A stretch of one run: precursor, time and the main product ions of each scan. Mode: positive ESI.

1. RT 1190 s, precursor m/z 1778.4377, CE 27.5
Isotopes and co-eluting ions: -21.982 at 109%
mz <- c(123.117, 130.162, 133.101, 135.117, 141.981, 163.149, 263.238, 331.196, 343.177, 447.367, 573.496, 595.469, 599.506, 600.508, 601.513, 621.488, 707.488, 875.711, 899.713, 901.723, 925.727, 951.742, 1552.244)
intensity <- c(95, 47, 45, 76, 47, 62, 119, 83, 65, 78, 85, 120, 990, 999, 431, 317, 85, 302, 731, 546, 688, 253, 101)

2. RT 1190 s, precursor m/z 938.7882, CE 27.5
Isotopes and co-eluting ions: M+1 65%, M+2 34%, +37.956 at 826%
mz <- c(91.951, 160.079, 172.868, 244.063, 506.553, 746.541, 800.555, 930.795)
intensity <- c(999, 333, 299, 295, 376, 349, 420, 525)

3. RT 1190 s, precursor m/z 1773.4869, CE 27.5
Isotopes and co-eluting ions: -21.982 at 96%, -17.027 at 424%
mz <- c(127.379, 149.132, 171.399, 263.239, 301.618, 384.253, 415.257, 533.985, 599.509)
intensity <- c(148, 192, 178, 227, 229, 256, 280, 292, 999)

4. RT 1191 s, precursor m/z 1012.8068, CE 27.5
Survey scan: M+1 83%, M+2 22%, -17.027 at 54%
mz <- c(86.064, 91.953, 116.108, 349.653, 489.556, 573.065, 802.470, 918.699)
intensity <- c(208, 999, 317, 247, 247, 247, 264, 244)

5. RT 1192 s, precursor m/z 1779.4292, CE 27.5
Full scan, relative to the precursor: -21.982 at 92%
mz <- c(123.116, 137.134, 147.116, 263.238, 352.243, 519.275, 549.489, 599.507, 600.510, 601.513, 602.519, 621.488, 622.489, 643.470, 645.482, 671.509, 849.708, 875.719, 876.717, 899.716, 900.715, 901.728, 902.730, 925.727, 926.726, 950.843, 951.746, 1585.695)
intensity <- c(47, 52, 53, 104, 51, 58, 103, 593, 919, 497, 121, 338, 113, 113, 63, 76, 67, 96, 71, 834, 495, 999, 464, 219, 124, 83, 110, 80)

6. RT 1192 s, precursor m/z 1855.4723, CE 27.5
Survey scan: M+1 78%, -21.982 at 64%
mz <- c(141.877, 143.165, 170.343, 208.317, 264.945, 313.285, 338.228, 462.641, 467.014, 621.492, 647.507, 671.503, 694.502, 901.720, 902.738, 925.726, 926.733, 951.747, 975.736, 976.749, 1071.637, 1515.497)
intensity <- c(78, 78, 88, 99, 108, 108, 152, 132, 138, 270, 192, 273, 143, 358, 278, 215, 166, 276, 999, 455, 168, 169)

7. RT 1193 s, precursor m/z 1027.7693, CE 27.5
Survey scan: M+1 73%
mz <- c(91.952, 98.118, 190.172, 275.038, 468.192, 584.912, 843.629, 1027.760)
intensity <- c(489, 256, 281, 278, 269, 286, 333, 999)

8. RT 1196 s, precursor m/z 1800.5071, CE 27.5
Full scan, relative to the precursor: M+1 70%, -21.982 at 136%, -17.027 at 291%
mz <- c(130.157, 131.086, 133.101, 135.117, 136.394, 147.116, 149.132, 149.613, 151.992, 161.133, 185.134, 189.165, 195.381, 197.912, 201.163, 209.137, 263.240, 337.274, 402.679, 482.374, 575.504, 576.507, 599.505, 600.506, 601.522, 602.532, 623.507, 649.521)
intensity <- c(103, 139, 147, 198, 112, 139, 124, 116, 105, 127, 114, 138, 140, 118, 163, 125, 171, 185, 153, 154, 973, 191, 999, 343, 294, 215, 199, 242)

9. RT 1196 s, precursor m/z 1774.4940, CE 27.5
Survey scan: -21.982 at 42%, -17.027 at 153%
mz <- c(146.131, 155.554, 166.017, 175.150, 201.164, 269.920, 369.114, 575.506, 599.503, 679.955, 1384.920, 1394.104, 1412.265)
intensity <- c(290, 261, 314, 309, 471, 353, 426, 999, 938, 476, 522, 520, 621)

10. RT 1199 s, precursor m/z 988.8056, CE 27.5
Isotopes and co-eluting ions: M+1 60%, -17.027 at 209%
mz <- c(91.952, 122.018, 128.032, 145.978, 281.781, 398.338, 408.328, 579.297, 614.863, 624.632)
intensity <- c(999, 310, 285, 370, 367, 337, 332, 348, 341, 360)

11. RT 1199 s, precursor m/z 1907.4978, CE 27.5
mz <- c(137.960, 181.549, 182.057, 216.043, 224.466, 232.571, 287.612, 300.217, 518.010, 926.733, 951.734, 952.749, 977.759)
intensity <- c(178, 199, 231, 250, 270, 221, 277, 250, 317, 429, 639, 528, 999)

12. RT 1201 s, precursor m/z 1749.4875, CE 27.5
mz <- c(120.726, 121.101, 123.116, 134.815, 145.966, 149.133, 163.149, 243.210, 261.223, 470.073, 573.494, 574.481, 575.508, 597.490, 599.501, 600.512, 601.517, 602.528, 643.075, 1469.865)
intensity <- c(57, 136, 66, 68, 70, 99, 88, 113, 106, 104, 213, 118, 409, 332, 999, 362, 253, 133, 124, 149)

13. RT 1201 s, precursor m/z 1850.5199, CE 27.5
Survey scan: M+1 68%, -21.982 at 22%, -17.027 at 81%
mz <- c(129.070, 131.085, 133.102, 135.117, 135.221, 145.101, 149.133, 159.117, 161.132, 175.148, 185.133, 203.179, 214.170, 269.226, 339.292, 418.070, 575.502, 601.528, 623.507, 625.525, 647.508, 725.444, 744.320, 1441.442, 1503.605)
intensity <- c(161, 219, 170, 187, 139, 211, 168, 185, 178, 168, 207, 285, 196, 284, 660, 245, 999, 508, 292, 396, 369, 273, 263, 300, 289)

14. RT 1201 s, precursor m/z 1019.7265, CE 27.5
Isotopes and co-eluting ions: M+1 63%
mz <- c(91.954, 117.083, 152.936, 155.899, 242.876, 339.291, 381.955, 432.850, 623.494, 625.512, 647.496, 669.486, 951.746)
intensity <- c(226, 59, 53, 68, 70, 68, 64, 71, 67, 82, 229, 106, 999)

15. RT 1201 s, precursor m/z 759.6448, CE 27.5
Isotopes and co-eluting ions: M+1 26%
mz <- c(91.950, 91.956, 108.146, 184.074, 259.847, 353.897, 364.009, 402.979, 759.646)
intensity <- c(708, 313, 168, 999, 205, 182, 193, 186, 677)

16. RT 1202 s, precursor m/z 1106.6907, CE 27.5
mz <- c(90.977, 91.950, 107.849, 158.965, 170.804, 191.986, 222.952, 226.952, 230.849, 251.823, 469.674, 505.732, 521.248, 599.096, 890.541, 893.275)
intensity <- c(935, 999, 208, 932, 202, 197, 208, 241, 245, 231, 228, 273, 221, 214, 251, 243)

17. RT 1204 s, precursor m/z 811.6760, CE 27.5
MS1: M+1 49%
mz <- c(91.948, 91.954, 184.074, 291.861, 397.419, 790.067, 811.678)
intensity <- c(349, 498, 587, 181, 173, 189, 999)

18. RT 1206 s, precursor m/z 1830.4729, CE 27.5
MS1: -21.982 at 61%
mz <- c(163.324, 181.722, 188.745, 202.838, 218.510, 339.289, 375.779, 383.090, 597.495, 599.502, 621.487, 623.504, 647.503, 648.509, 669.488, 875.713, 901.728, 902.732, 925.731, 926.731, 927.739, 951.740, 952.754, 977.764, 978.764, 989.738, 1159.912, 1620.465)
intensity <- c(38, 50, 69, 46, 49, 102, 58, 69, 129, 72, 81, 97, 330, 84, 179, 105, 637, 252, 210, 114, 210, 999, 619, 261, 95, 75, 88, 106)

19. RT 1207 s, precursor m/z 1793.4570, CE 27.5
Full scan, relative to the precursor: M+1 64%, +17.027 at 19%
mz <- c(172.357, 173.055, 205.234, 275.904, 392.920, 914.738, 1028.153, 1321.955)
intensity <- c(589, 530, 437, 719, 716, 816, 999, 930)

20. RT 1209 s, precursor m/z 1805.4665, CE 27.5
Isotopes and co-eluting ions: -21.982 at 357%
mz <- c(327.229, 337.275, 339.290, 454.758, 575.511, 597.487, 601.521, 619.477, 621.495, 623.501, 625.520, 645.489, 647.507, 681.134, 713.784, 808.853, 901.730, 902.735, 927.744, 952.755, 977.759, 1463.084, 1623.719)
intensity <- c(47, 43, 36, 32, 51, 100, 67, 37, 77, 178, 47, 216, 152, 42, 36, 36, 939, 44, 999, 54, 43, 48, 37)

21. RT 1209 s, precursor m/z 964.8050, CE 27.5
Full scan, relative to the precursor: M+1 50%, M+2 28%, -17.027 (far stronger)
mz <- c(91.951, 177.870, 216.218, 530.549)
intensity <- c(999, 219, 216, 234)

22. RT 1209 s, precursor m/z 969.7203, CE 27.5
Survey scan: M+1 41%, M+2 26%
mz <- c(91.951, 251.880, 347.743, 597.488, 895.172, 901.730)
intensity <- c(352, 83, 90, 132, 88, 999)

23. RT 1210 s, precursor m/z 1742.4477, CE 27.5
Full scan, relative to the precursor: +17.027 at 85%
mz <- c(175.229, 185.668, 320.939, 336.123, 399.224, 530.962, 592.574, 901.717)
intensity <- c(466, 442, 583, 571, 753, 747, 737, 999)

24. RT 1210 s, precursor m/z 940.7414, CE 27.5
mz <- c(91.948, 91.954, 91.997, 160.078, 369.265, 545.317, 940.741)
intensity <- c(471, 955, 285, 269, 285, 342, 999)

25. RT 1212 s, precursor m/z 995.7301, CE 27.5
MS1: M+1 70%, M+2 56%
mz <- c(91.948, 91.954, 95.086, 116.157, 278.167, 410.132, 604.663, 623.504, 647.500, 927.746)
intensity <- c(108, 189, 58, 71, 59, 63, 71, 208, 83, 999)

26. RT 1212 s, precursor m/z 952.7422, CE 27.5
mz <- c(67.055, 74.060, 74.097, 79.055, 81.070, 91.949, 91.953, 93.070, 95.086, 109.101, 121.102, 154.057, 160.205, 303.100, 313.275, 346.019, 423.944, 482.221, 626.529, 648.503, 952.750)
intensity <- c(86, 83, 132, 82, 162, 120, 127, 107, 197, 94, 131, 80, 76, 78, 78, 82, 72, 90, 95, 112, 999)

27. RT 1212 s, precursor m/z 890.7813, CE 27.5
mz <- c(63.989, 83.086, 91.948, 91.954, 252.790, 264.269, 300.085, 372.211, 575.495, 603.533, 732.687)
intensity <- c(262, 395, 511, 889, 325, 999, 299, 302, 507, 881, 341)

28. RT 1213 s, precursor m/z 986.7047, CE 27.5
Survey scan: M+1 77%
mz <- c(80.948, 91.950, 330.651, 362.979, 901.724, 928.734)
intensity <- c(513, 999, 258, 252, 866, 607)

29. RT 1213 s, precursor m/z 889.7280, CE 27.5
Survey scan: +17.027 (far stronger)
mz <- c(91.949, 91.955, 109.101, 162.936, 858.014, 889.725)
intensity <- c(284, 243, 112, 90, 112, 999)

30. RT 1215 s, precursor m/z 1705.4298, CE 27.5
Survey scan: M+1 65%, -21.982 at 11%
mz <- c(337.277, 575.505, 576.510, 597.492, 598.494, 599.507, 601.524, 602.527, 603.531, 621.486, 623.504, 624.510, 625.523, 645.489, 646.495, 647.506, 648.514, 799.681, 800.692, 825.700, 826.708, 901.727, 902.731, 927.744, 928.747, 953.766, 954.768, 1444.400)
intensity <- c(33, 83, 40, 68, 35, 40, 70, 71, 35, 55, 172, 70, 44, 217, 74, 56, 39, 137, 73, 108, 82, 653, 470, 999, 741, 65, 67, 32)

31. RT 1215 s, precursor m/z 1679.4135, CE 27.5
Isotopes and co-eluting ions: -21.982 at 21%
mz <- c(327.234, 521.454, 549.489, 575.508, 576.513, 597.492, 598.489, 599.507, 601.525, 602.522, 621.486, 622.487, 623.507, 624.513, 645.490, 646.495, 647.503, 773.658, 799.685, 800.681, 875.711, 901.728, 902.732, 927.742, 928.746)
intensity <- c(37, 33, 55, 145, 67, 131, 49, 47, 51, 52, 111, 52, 150, 59, 177, 106, 110, 42, 152, 59, 39, 999, 866, 707, 640)

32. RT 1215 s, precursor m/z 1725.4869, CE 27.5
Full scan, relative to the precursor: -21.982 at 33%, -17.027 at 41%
mz <- c(119.086, 121.101, 123.117, 131.086, 133.101, 135.117, 203.180, 265.254, 269.227, 287.239, 313.274, 337.275, 339.289, 521.459, 547.474, 549.490, 550.492, 573.492, 575.504, 576.515, 577.522, 599.506, 601.522, 602.522, 603.534, 623.509, 624.518, 625.521)
intensity <- c(134, 168, 128, 109, 125, 104, 282, 127, 140, 125, 161, 255, 153, 209, 217, 384, 137, 140, 999, 268, 105, 109, 638, 262, 103, 244, 114, 146)

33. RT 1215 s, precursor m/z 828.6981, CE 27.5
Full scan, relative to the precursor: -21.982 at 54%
mz <- c(91.953, 110.853, 171.840, 175.149, 195.000, 237.770, 340.717, 392.145, 524.471, 546.112, 711.778, 828.701)
intensity <- c(957, 122, 144, 134, 132, 127, 144, 148, 153, 135, 147, 999)

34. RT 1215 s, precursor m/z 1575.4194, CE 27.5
mz <- c(142.481, 203.133, 684.570, 799.690, 825.705)
intensity <- c(296, 450, 494, 738, 999)

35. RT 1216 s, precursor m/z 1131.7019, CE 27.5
mz <- c(83.984, 90.977, 91.948, 91.954, 158.965, 298.998, 925.626, 1062.679)
intensity <- c(179, 999, 298, 595, 698, 166, 203, 208)

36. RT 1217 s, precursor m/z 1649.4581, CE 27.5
mz <- c(121.102, 123.117, 135.117, 137.133, 149.133, 219.211, 237.222, 263.238, 265.253, 339.291, 495.447, 521.458, 522.461, 523.475, 524.479, 547.474, 548.479, 549.489, 550.495, 573.489, 574.490, 575.506, 576.509, 577.520, 599.506, 601.521, 602.522, 603.537)
intensity <- c(164, 115, 135, 75, 84, 69, 115, 130, 137, 60, 164, 448, 189, 245, 95, 449, 197, 653, 256, 700, 310, 999, 457, 202, 65, 679, 382, 110)

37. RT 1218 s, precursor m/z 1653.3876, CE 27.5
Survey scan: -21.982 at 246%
mz <- c(144.948, 145.805, 173.171, 194.055, 197.205, 219.248, 286.097, 549.486, 550.498, 551.500, 574.494, 575.505, 576.314, 576.508, 602.528, 877.728, 901.732, 902.731, 949.984, 1107.868, 1329.891)
intensity <- c(78, 77, 80, 77, 91, 90, 100, 144, 120, 149, 147, 300, 134, 250, 237, 217, 725, 999, 129, 164, 139)

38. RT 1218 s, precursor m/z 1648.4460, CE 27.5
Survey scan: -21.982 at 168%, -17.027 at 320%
mz <- c(115.820, 161.268, 239.094, 514.902, 575.506, 577.517, 977.330, 1503.091)
intensity <- c(295, 369, 536, 550, 999, 640, 520, 656)

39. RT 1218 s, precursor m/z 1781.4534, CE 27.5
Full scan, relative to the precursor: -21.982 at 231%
mz <- c(123.117, 135.117, 137.133, 161.133, 163.149, 175.149, 245.229, 263.238, 265.252, 319.265, 337.275, 339.292, 528.943, 546.389, 575.507, 576.514, 599.504, 599.578, 600.507, 601.521, 602.523, 603.533, 610.187, 901.736, 902.745, 908.583, 985.499, 1102.674)
intensity <- c(74, 100, 64, 60, 63, 51, 53, 153, 86, 50, 61, 92, 58, 50, 59, 63, 501, 48, 379, 999, 786, 144, 56, 175, 61, 59, 55, 50)

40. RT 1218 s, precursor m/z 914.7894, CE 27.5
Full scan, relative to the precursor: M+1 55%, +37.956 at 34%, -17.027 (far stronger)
mz <- c(69.959, 82.947, 91.950, 148.916, 264.270, 451.200, 502.593)
intensity <- c(157, 166, 857, 207, 999, 187, 213)

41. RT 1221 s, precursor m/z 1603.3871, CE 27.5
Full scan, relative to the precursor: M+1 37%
mz <- c(137.221, 153.923, 233.325, 244.059, 851.719, 852.717, 872.205, 884.194, 1033.256, 1203.438, 1317.611, 1344.511)
intensity <- c(206, 236, 250, 253, 999, 858, 361, 416, 515, 369, 413, 479)

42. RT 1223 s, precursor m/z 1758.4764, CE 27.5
mz <- c(575.505, 597.487, 598.492, 599.505, 600.507, 601.520, 602.523, 621.487, 622.490, 623.503, 624.505, 877.728, 878.731, 903.744, 904.747)
intensity <- c(90, 148, 45, 99, 37, 107, 39, 195, 57, 202, 61, 797, 457, 999, 549)

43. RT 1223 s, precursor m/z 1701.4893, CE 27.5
mz <- c(121.101, 123.117, 133.101, 135.117, 137.133, 149.133, 151.148, 175.148, 237.223, 239.238, 245.227, 263.237, 313.275, 337.276, 523.474, 547.474, 549.489, 550.496, 573.490, 574.495, 575.505, 576.508, 577.524, 599.505, 599.596, 600.510, 601.520, 602.526)
intensity <- c(67, 79, 47, 55, 53, 68, 38, 43, 44, 72, 45, 119, 60, 42, 46, 156, 320, 116, 267, 105, 999, 322, 57, 532, 40, 169, 407, 182)

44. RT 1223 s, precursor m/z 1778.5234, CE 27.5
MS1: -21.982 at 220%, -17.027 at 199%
mz <- c(123.117, 135.117, 137.132, 145.102, 159.117, 161.132, 239.238, 245.226, 263.238, 265.254, 313.275, 337.276, 339.289, 573.494, 575.506, 576.510, 577.519, 578.524, 599.505, 600.510, 601.521, 602.527, 603.539, 623.509, 625.521, 649.522, 650.529, 777.566)
intensity <- c(64, 96, 50, 65, 49, 62, 86, 71, 126, 76, 109, 82, 68, 67, 999, 293, 245, 61, 401, 120, 317, 66, 70, 64, 102, 139, 51, 51)

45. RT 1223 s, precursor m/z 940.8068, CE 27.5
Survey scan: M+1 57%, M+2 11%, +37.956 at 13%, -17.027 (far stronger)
mz <- c(91.952, 94.874, 138.883, 184.023, 264.269, 295.678, 635.796, 778.690)
intensity <- c(999, 104, 96, 106, 206, 115, 112, 105)

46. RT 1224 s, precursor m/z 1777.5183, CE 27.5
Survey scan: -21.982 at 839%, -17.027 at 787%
mz <- c(123.117, 133.101, 135.117, 143.127, 149.132, 191.693, 239.238, 245.227, 265.254, 295.242, 313.275, 339.289, 381.453, 575.505, 577.521, 599.503, 601.519, 623.507, 625.523, 649.523, 879.733)
intensity <- c(77, 59, 71, 35, 53, 40, 56, 54, 55, 49, 54, 72, 51, 999, 458, 415, 180, 131, 74, 173, 73)

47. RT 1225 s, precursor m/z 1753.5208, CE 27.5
mz <- c(121.102, 123.117, 133.102, 135.117, 137.133, 147.117, 149.133, 151.149, 161.133, 163.149, 175.149, 239.238, 245.227, 261.222, 263.238, 265.254, 319.264, 337.276, 339.291, 573.489, 575.505, 576.508, 577.521, 599.505, 600.509, 601.521, 602.525, 603.536)
intensity <- c(104, 111, 58, 98, 55, 52, 75, 40, 55, 58, 52, 55, 94, 40, 184, 75, 48, 84, 72, 75, 852, 261, 61, 984, 312, 999, 305, 53)

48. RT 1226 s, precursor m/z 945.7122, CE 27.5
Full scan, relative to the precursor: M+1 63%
mz <- c(67.055, 81.070, 91.952, 109.102, 575.501, 597.488, 599.504, 621.486, 815.238, 877.558, 877.728)
intensity <- c(35, 33, 150, 35, 117, 147, 54, 91, 34, 52, 999)

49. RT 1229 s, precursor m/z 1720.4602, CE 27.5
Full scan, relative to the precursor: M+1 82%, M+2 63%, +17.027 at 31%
mz <- c(191.816, 354.680, 552.448, 575.504, 597.491, 601.520, 621.489, 623.508, 839.728, 865.730, 877.730, 903.750)
intensity <- c(104, 134, 137, 134, 255, 172, 169, 254, 182, 621, 999, 559)

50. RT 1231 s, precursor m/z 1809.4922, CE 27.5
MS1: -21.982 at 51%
mz <- c(260.547, 266.173, 351.229, 577.524, 597.487, 599.502, 600.508, 601.520, 602.530, 603.535, 621.493, 623.503, 645.490, 647.511, 649.527, 650.530, 671.504, 672.503, 877.733, 878.733, 903.746, 904.753, 927.745, 928.745, 929.759, 953.759, 954.762, 1316.384)
intensity <- c(50, 57, 96, 139, 92, 157, 88, 118, 110, 81, 108, 132, 136, 68, 98, 81, 253, 72, 256, 150, 565, 199, 999, 552, 78, 806, 457, 73)

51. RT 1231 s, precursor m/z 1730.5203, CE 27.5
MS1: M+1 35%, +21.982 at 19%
mz <- c(130.328, 140.718, 155.168, 167.370, 245.444, 503.446, 575.504, 576.508, 577.516, 578.523, 600.509, 674.888, 828.090, 1624.724, 1708.666)
intensity <- c(206, 257, 285, 314, 348, 436, 999, 693, 676, 567, 597, 362, 444, 490, 502)

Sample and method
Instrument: Thermo Q Exactive Orbitrap
Sample: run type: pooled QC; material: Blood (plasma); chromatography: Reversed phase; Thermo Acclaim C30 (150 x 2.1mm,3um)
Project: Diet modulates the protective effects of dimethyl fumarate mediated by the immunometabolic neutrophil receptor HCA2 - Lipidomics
